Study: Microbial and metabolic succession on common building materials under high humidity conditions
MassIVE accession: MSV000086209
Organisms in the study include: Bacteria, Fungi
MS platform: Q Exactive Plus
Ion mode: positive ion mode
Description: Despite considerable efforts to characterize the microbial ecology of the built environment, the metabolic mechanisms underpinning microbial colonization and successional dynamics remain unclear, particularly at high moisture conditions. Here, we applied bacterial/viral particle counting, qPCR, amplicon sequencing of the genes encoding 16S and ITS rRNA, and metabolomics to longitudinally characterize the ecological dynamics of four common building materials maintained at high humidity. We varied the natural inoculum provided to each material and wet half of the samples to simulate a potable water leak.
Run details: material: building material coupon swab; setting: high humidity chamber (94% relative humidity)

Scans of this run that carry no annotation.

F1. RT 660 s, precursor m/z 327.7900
mz | I
----- | -----
75.027 | 1.000
93.037 | 0.177
117.073 | 0.291
286.219 | 0.243
304.229 | 0.172

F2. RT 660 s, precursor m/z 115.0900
mz | I
----- | -----
70.066 | 0.041
75.027 | 1.000
88.076 | 0.088
93.037 | 0.408

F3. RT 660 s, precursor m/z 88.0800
mz | I
----- | -----
61.029 | 0.061
70.066 | 0.217
71.013 | 0.037
72.045 | 0.200
88.076 | 1.000

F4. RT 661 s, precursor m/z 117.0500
mz | I
----- | -----
75.027 | 1.000
76.026 | 0.108
88.092 | 0.050
93.037 | 0.359

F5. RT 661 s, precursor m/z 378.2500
mz | I
----- | -----
89.060 | 0.035
90.026 | 0.033
114.908 | 0.035
149.045 | 0.604
167.055 | 0.229
286.220 | 0.218
304.230 | 0.387
360.237 | 1.000
361.239 | 0.240

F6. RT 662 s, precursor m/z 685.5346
mz | I
----- | -----
75.027 | 0.156
117.073 | 0.053
149.044 | 0.501
167.055 | 0.252
226.216 | 0.031
302.214 | 0.050
360.236 | 1.000
361.237 | 0.118

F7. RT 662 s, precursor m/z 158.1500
mz | I
----- | -----
54.050 | 0.054
75.026 | 1.000
82.102 | 0.066
93.019 | 0.058
93.037 | 0.439
102.092 | 0.163
117.960 | 0.300
137.098 | 0.062
158.153 | 0.910

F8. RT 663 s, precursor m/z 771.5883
mz | I
----- | -----
75.027 | 0.196
93.037 | 0.052
117.073 | 0.074
149.045 | 0.344
167.055 | 0.169
286.218 | 0.075
304.228 | 0.080
328.266 | 0.099
360.236 | 1.000
361.240 | 0.099

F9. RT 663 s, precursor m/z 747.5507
mz | I
----- | -----
74.097 | 0.248
75.027 | 1.000
93.037 | 0.274
117.073 | 0.441
223.062 | 0.083
286.219 | 0.140
304.229 | 0.278
328.265 | 0.133
360.236 | 0.073

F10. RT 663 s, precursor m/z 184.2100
mz | I
----- | -----
69.045 | 0.181
69.071 | 0.045
75.027 | 0.193
83.086 | 0.045
93.037 | 0.090
99.969 | 0.042
117.980 | 0.113
143.063 | 0.471
167.099 | 1.000
169.079 | 0.084

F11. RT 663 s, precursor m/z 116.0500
mz | I
----- | -----
70.066 | 0.044
75.027 | 1.000
88.076 | 0.106
93.037 | 0.396

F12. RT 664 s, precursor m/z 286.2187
mz | I
----- | -----
57.070 | 0.038
71.086 | 0.047
75.027 | 1.000
90.024 | 0.037
93.037 | 0.216
118.031 | 0.036
155.188 | 0.032
242.230 | 0.333
286.219 | 0.544
